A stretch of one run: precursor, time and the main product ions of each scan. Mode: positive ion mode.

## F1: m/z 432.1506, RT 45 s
[167.0336,100%] | [184.0431,20%] | [287.0704,13%] | [231.0419,9%] | [168.0367,9%] | [159.0114,7%] | [127.0376,6%] | [165.0164,5%] | [185.0269,5%] | [162.0231,5%]

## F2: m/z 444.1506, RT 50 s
[167.0340,100%] | [116.0702,14%] | [168.0361,12%] | [244.1263,8%] | [147.0762,7%] | [129.0993,6%] | [138.0549,4%] | [170.0260,4%] | [120.0809,3%] | [227.1009,3%]

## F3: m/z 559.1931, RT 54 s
[188.0707,100%] | [205.0973,30%] | [189.0741,13%] | [146.0600,11%] | [159.0917,4%] | [206.1001,3%]

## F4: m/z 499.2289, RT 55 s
[188.0705,100%] | [205.0974,25%] | [146.0604,15%] | [189.0741,14%] | [159.0924,4%] | [206.1008,4%] | [144.0787,3%]

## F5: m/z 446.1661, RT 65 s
[167.0339,100%] | [181.0500,23%] | [168.0364,12%] | [136.0615,9%] | [165.0178,8%] | [298.0935,5%] | [172.0405,3%]

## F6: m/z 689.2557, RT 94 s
[217.0974,100%] | [144.0807,93%] | [218.1004,17%] | [145.0840,12%] | [307.0812,6%] | [308.0853,5%] | [147.0439,5%]

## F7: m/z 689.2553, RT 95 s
[217.0974,100%] | [144.0806,95%] | [218.1003,18%] | [145.0835,11%] | [307.0814,8%] | [308.0863,6%] | [147.0435,6%]

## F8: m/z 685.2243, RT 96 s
[144.0807,100%] | [217.0970,98%] | [307.0819,53%] | [308.0849,10%] | [218.0995,8%] | [139.0387,7%] | [145.0838,7%] | [167.0341,6%] | [147.0436,4%] | [171.0914,3%]

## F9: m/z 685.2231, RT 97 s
[144.0808,100%] | [217.0964,88%] | [307.0815,44%] | [622.0278,11%] | [145.0855,10%] | [308.0850,10%] | [218.0985,9%] | [167.0330,8%] | [139.0405,6%] | [147.0438,6%]

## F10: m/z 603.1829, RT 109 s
[188.0709,100%] | [261.0890,16%] | [145.0753,14%] | [189.0729,13%] | [170.0603,9%] | [217.0958,7%] | [147.0435,4%]

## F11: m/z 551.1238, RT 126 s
[163.0388,100%] | [429.0704,17%] | [411.0606,14%] | [145.0290,9%] | [164.0408,9%] | [135.0426,6%] | [405.0677,6%] | [273.0279,6%] | [393.0482,5%] | [237.0081,4%]

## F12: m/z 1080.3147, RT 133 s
[163.0386,100%] | [355.1021,43%] | [377.0842,12%] | [164.0421,10%] | [356.1053,8%]

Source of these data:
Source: Solanum tuberosum
Instrument: maXis
Preparation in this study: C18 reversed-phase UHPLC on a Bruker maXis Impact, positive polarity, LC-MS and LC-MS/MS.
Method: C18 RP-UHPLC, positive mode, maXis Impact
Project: Food potato 2018
Tags: Food, potato
Accession: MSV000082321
